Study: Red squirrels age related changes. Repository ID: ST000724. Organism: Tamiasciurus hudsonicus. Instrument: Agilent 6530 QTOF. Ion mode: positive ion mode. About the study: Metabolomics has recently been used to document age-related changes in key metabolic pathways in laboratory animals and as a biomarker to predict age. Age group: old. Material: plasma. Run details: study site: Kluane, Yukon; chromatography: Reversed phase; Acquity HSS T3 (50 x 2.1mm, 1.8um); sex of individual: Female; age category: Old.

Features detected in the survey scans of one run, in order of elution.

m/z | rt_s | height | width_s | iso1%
175.035 | 271 | 2.8e3 | 10 | -
223.066 | 272 | 3.4e3 | 4 | -
245.046 | 274 | 6.7e3 | 6 | -
298.097 | 274 | 1.2e4 | 4 | 18
225.120 | 274 | 3.0e3 | 4 | -
183.062 | 279 | 2.9e3 | 4 | -
248.119 | 281 | 7.9e3 | 9 | -
151.073 | 281 | 5.4e3 | 6 | -
172.977 | 282 | 9.1e3 | 102 | -
261.145 | 283 | 1.3e4 | 5 | -
169.047 | 285 | 3.0e3 | 5 | -
169.082 | 286 | 3.2e3 | 17 | -
155.070 | 287 | 4.8e3 | 8 | 13
166.051 | 287 | 3.2e3 | 7 | -
185.079 | 289 | 5.3e3 | 17 | -
153.053 | 289 | 3.3e3 | 10 | -
246.171 | 290 | 1.2e4 | 5 | 17
160.097 | 291 | 6.6e3 | 5 | -
76.040 | 291 | 4.7e3 | 5 | -
182.079 | 292 | 7.2e3 | 5 | -
267.043 | 293 | 2.9e3 | 9 | -
210.044 | 294 | 5.8e3 | 10 | -
175.035 | 294 | 3.0e3 | 10 | -
226.017 | 295 | 3.6e3 | 9 | -
381.108 | 296 | 3.4e3 | 5 | 26
162.056 | 296 | 2.8e3 | 7 | -
155.013 | 296 | 4.1e3 | 7 | -
239.148 | 297 | 3.0e3 | 5 | -
261.041 | 297 | 1.7e4 | 5 | 10
261.130 | 297 | 9.9e3 | 5 | -
239.146 | 297 | 3.2e3 | 6 | -
130.159 | 298 | 7.7e3 | 5 | 13
239.062 | 298 | 3.4e3 | 5 | -
213.073 | 299 | 1.3e4 | 5 | 12
173.080 | 299 | 5.6e3 | 5 | -
366.125 | 300 | 7.3e3 | 4 | 22
138.055 | 300 | 2.8e3 | 5 | -
190.051 | 303 | 3.7e3 | 8 | -
84.960 | 305 | 1.0e4 | 101 | -
275.139 | 309 | 7.9e3 | 5 | 23
295.129 | 310 | 5.9e3 | 6 | 17
197.079 | 311 | 2.8e3 | 6 | -
126.979 | 313 | 3.2e3 | 5 | -
259.088 | 316 | 7.1e3 | 5 | 20
261.125 | 321 | 1.8e4 | 4 | 28
167.014 | 322 | 2.9e3 | 49 | -
142.974 | 324 | 2.9e3 | 14 | -
93.055 | 328 | 1.1e4 | 6 | 7
274.083 | 328 | 5.0e3 | 5 | 29
273.077 | 328 | 3.9e3 | 5 | -
206.059 | 329 | 5.4e3 | 6 | -
120.054 | 329 | 1.7e4 | 6 | -
138.063 | 329 | 1.7e4 | 6 | -
197.088 | 332 | 4.2e3 | 5 | -
211.103 | 334 | 3.0e3 | 7 | -
155.073 | 340 | 9.2e3 | 5 | -
115.080 | 340 | 7.0e3 | 5 | -
61.012 | 340 | 3.7e3 | 5 | -
69.075 | 340 | 3.6e3 | 5 | -
217.045 | 340 | 3.0e3 | 5 | -
287.166 | 342 | 1.1e4 | 6 | 33
194.085 | 346 | 1.7e4 | 5 | -
216.066 | 346 | 1.0e4 | 5 | 14
76.042 | 346 | 5.4e3 | 5 | -
118.087 | 350 | 3.9e3 | 507 | -
252.088 | 351 | 5.3e3 | 6 | -
274.073 | 351 | 2.8e3 | 6 | -
183.065 | 353 | 7.7e3 | 4 | -
158.005 | 356 | 4.4e3 | 194 | -
197.080 | 357 | 2.8e3 | 6 | -
213.110 | 360 | 3.2e3 | 5 | -
257.101 | 364 | 1.8e4 | 5 | 12
217.108 | 364 | 5.6e3 | 4 | -
305.158 | 368 | 1.0e4 | 5 | 15
283.176 | 368 | 3.5e3 | 4 | 13
227.090 | 373 | 1.2e4 | 7 | 12
211.096 | 374 | 3.7e3 | 5 | -
155.074 | 374 | 2.8e3 | 7 | 17
126.980 | 375 | 3.8e3 | 67 | -
203.140 | 387 | 6.7e3 | 5 | 17
169.086 | 387 | 1.2e4 | 5 | 12
137.060 | 387 | 1.1e4 | 5 | 14
233.093 | 387 | 4.3e3 | 5 | -
155.070 | 387 | 3.3e3 | 6 | 13
209.079 | 388 | 1.5e4 | 5 | 10
114.128 | 390 | 1.1e4 | 5 | 10
385.127 | 390 | 8.0e3 | 4 | 20
380.171 | 390 | 4.8e3 | 5 | 19
317.140 | 390 | 3.3e3 | 5 | -
327.125 | 390 | 3.2e3 | 4 | 20
239.137 | 394 | 2.9e3 | 11 | 23
239.140 | 395 | 3.2e3 | 3 | -
233.093 | 396 | 4.6e3 | 5 | -
273.086 | 397 | 4.1e3 | 5 | -
202.145 | 400 | 1.0e4 | 5 | 12
107.049 | 401 | 6.9e3 | 4 | -
189.054 | 401 | 5.0e3 | 6 | -
149.060 | 401 | 3.2e3 | 5 | -
232.155 | 403 | 4.0e3 | 5 | -
274.177 | 405 | 1.0e4 | 6 | 15
